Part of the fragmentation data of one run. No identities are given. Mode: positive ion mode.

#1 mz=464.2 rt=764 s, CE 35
152.6 725
258.5 60
283.7 92
284.4 215
294.6 999
313.7 69
445.2 47
446.1 260

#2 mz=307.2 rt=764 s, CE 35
306.9 999
307.7 471

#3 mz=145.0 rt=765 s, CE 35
144.6 999

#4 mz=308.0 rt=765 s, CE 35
232.0 263
272.0 649
272.8 368
277.7 505
291.0 449
291.9 999
298.7 948
305.8 435

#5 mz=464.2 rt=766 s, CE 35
152.6 701
258.5 57
283.5 64
284.3 228
294.5 999
313.9 93
445.1 51
446.0 212

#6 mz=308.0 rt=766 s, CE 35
225.1 77
234.8 75
248.8 85
262.9 50
279.9 195
288.4 176
290.7 999
298.7 243

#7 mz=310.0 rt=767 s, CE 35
164.9 248
234.1 41
247.8 306
249.8 65
274.7 178
279.7 217
281.8 55
290.7 144
291.8 999
301.4 373
303.7 549

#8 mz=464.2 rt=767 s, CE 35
152.6 776
153.6 559
259.6 75
283.5 98
284.2 179
285.3 363
294.5 801
295.5 999
314.2 64
315.0 124
446.2 155
446.9 436

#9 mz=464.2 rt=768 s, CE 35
152.6 685
258.5 58
284.3 279
294.6 999
314.1 63
445.2 59
446.0 215

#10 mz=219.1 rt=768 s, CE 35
202.8 999

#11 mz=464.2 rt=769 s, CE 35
152.6 735
153.5 473
258.5 42
259.6 53
283.2 65
284.1 165
285.1 379
294.6 816
295.7 999
313.7 75
315.2 107
445.4 49
446.2 68
447.0 524

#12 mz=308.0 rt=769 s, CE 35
204.0 330
235.0 95
263.0 240
271.9 999
278.9 138
279.7 966
281.1 297
291.2 695
292.0 936

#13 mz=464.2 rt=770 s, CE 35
152.6 743
258.7 40
284.3 295
294.5 999
314.1 92
445.9 244

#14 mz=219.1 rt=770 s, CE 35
201.8 999

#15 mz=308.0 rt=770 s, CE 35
234.9 333
244.8 406
248.7 999
262.8 585
265.8 362
271.3 727
298.8 829

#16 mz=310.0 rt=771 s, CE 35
235.0 160
250.8 408
264.8 999
281.8 652

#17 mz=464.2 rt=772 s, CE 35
152.6 748
258.5 62
283.6 55
284.3 252
294.6 999
314.2 62
445.9 261

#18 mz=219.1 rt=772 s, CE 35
202.0 458
202.8 999

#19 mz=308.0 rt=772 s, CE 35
234.8 98
248.8 86
271.1 60
272.1 114
272.8 152
287.8 50
289.7 999
290.7 428

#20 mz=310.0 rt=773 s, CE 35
211.8 174
250.8 66
274.1 88
274.8 108
282.8 61
290.2 59
291.7 999
301.0 67

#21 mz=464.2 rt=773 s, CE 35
152.6 682
258.6 46
284.2 311
294.6 999
313.8 71
445.6 177
446.3 142

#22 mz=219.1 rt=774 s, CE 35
201.1 73
201.8 430
202.8 999

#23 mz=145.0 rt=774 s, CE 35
144.6 999

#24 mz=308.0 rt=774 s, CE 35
203.8 67
247.2 151
248.8 108
262.3 274
272.3 412
272.9 69
279.7 132
289.7 991
290.7 999
299.2 214

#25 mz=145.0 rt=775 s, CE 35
142.9 999

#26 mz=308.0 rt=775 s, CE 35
231.8 40
272.8 423
282.9 102
290.7 999
291.7 93

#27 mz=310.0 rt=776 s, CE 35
261.9 355
263.8 999
286.1 179
288.2 324
301.3 133

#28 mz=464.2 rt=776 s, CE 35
152.6 793
258.4 61
283.7 110
284.4 242
294.5 999
313.6 46
445.3 86
446.1 450

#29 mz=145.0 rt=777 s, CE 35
142.9 999

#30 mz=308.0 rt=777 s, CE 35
227.2 842
233.8 520
239.9 449
247.8 167
248.8 999
277.7 360
283.1 126
286.9 394

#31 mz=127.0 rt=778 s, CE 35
126.6 999

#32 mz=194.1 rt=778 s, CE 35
165.9 999

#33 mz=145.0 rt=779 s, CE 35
144.7 999

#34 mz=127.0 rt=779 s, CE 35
126.5 999
127.5 21

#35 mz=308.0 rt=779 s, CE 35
120.8 75
265.3 135
266.3 101
266.9 42
273.1 110
281.8 54
290.7 999

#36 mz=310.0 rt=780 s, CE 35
235.9 211
250.0 98
264.0 999
267.9 229
292.7 619
306.7 135

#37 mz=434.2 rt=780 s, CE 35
254.7 316
284.6 471
294.6 999
416.4 544

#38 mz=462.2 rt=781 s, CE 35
281.7 88
299.5 391
443.7 999

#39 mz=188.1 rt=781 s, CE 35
187.6 999
188.6 31

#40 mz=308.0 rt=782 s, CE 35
234.9 105
244.8 535
248.7 249
249.8 621
254.2 52
270.3 326
272.1 353
272.7 149
289.3 999
298.3 151

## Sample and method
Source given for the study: Solanum lycopersicum
MS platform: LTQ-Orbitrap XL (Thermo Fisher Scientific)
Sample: cultivar: Micro-Tom; organism: Solanum lycopersicum; ecotype: Micro-Tom
Study: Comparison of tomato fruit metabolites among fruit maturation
